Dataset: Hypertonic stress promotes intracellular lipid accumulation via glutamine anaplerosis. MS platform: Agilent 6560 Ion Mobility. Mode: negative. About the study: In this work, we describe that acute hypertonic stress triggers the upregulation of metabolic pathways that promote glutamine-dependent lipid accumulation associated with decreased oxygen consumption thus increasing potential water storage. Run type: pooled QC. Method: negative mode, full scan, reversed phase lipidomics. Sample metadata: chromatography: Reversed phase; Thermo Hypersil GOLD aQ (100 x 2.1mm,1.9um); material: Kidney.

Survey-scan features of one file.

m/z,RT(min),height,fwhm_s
357.005,11.41,1.3e4,65
309.001,11.41,1.3e4,64
447.018,11.41,1.1e4,65
417.013,11.41,1.1e4,51
304.998,11.41,1.1e4,31
419.013,11.41,1.1e4,65
615.033,11.41,1.0e4,38
230.987,11.41,1.0e4,40
665.036,11.41,1.0e4,66
575.028,11.41,1.0e4,65
517.021,11.41,1.0e4,65
263.004,11.41,9.4e3,18
875.055,11.41,7.9e3,63
806.504,11.43,1.2e4,15
303.003,11.43,1.1e4,40
395.011,11.43,1.1e4,65
527.024,11.43,1.1e4,65
647.034,11.43,9.7e3,67
295.003,11.43,9.3e3,36
617.030,11.43,9.3e3,64
667.037,11.43,8.9e3,45
187.000,11.43,8.6e3,44
267.004,11.43,8.5e3,9
209.003,11.43,8.4e3,22
228.991,11.43,8.0e3,38
816.502,11.45,2.1e4,10
757.502,11.45,1.3e4,10
301.004,11.45,1.2e4,62
247.000,11.45,1.2e4,65
804.520,11.45,1.2e4,10
469.018,11.45,1.1e4,15
361.009,11.45,1.1e4,49
595.027,11.45,1.1e4,67
629.032,11.45,1.1e4,64
457.016,11.45,1.1e4,65
739.043,11.45,9.6e3,62
425.014,11.45,9.3e3,52
765.512,11.45,7.8e3,15
688.488,11.46,2.5e4,10
540.463,11.46,2.4e4,7
437.017,11.46,1.3e4,66
331.002,11.46,1.3e4,18
505.019,11.46,1.2e4,65
313.006,11.46,1.1e4,43
255.003,11.46,8.5e3,11
1478.046,11.48,1.3e4,12
925.506,11.48,1.2e4,8
325.002,11.48,1.2e4,37
491.020,11.48,1.0e4,65
719.041,11.48,1.0e4,65
419.017,11.48,9.3e3,9
245.002,11.48,8.8e3,10
305.020,11.48,8.3e3,31
873.053,11.48,8.2e3,63
244.984,11.48,7.8e3,9
499.018,11.50,1.1e4,65
549.023,11.50,1.1e4,65
485.018,11.50,1.0e4,66
791.521,11.50,9.6e3,27
779.046,11.50,9.5e3,62
603.032,11.50,9.4e3,44
829.051,11.50,9.2e3,38
1587.049,11.51,1.4e4,9
1504.058,11.53,1.5e4,18
226.997,11.53,1.3e4,45
415.014,11.53,1.2e4,65
421.013,11.53,1.1e4,66
681.036,11.53,9.8e3,67
292.998,11.53,9.8e3,21
773.045,11.53,9.8e3,36
859.052,11.53,8.1e3,69
623.562,11.55,2.0e4,46
611.031,11.55,1.1e4,67
619.031,11.55,1.1e4,65
471.017,11.55,1.0e4,65
429.015,11.55,1.0e4,66
343.006,11.55,9.3e3,53
727.039,11.55,9.2e3,67
821.049,11.55,8.9e3,66
715.510,11.55,8.9e3,17
881.055,11.55,7.9e3,69
903.056,11.55,7.8e3,62
1613.064,11.56,1.9e4,9
664.419,11.56,1.8e4,9
694.431,11.56,1.5e4,8
659.034,11.56,1.1e4,67
641.034,11.56,1.1e4,66
591.030,11.56,1.1e4,67
675.037,11.56,1.0e4,66
911.553,11.56,1.0e4,26
679.037,11.56,1.0e4,65
553.025,11.56,9.6e3,64
787.046,11.56,9.2e3,67
851.053,11.56,9.0e3,38
271.191,11.56,8.8e3,40
825.049,11.56,8.5e3,68
252.991,11.56,8.0e3,45
220.985,11.56,7.8e3,39
951.521,11.58,2.2e4,10
423.011,11.58,1.4e4,65
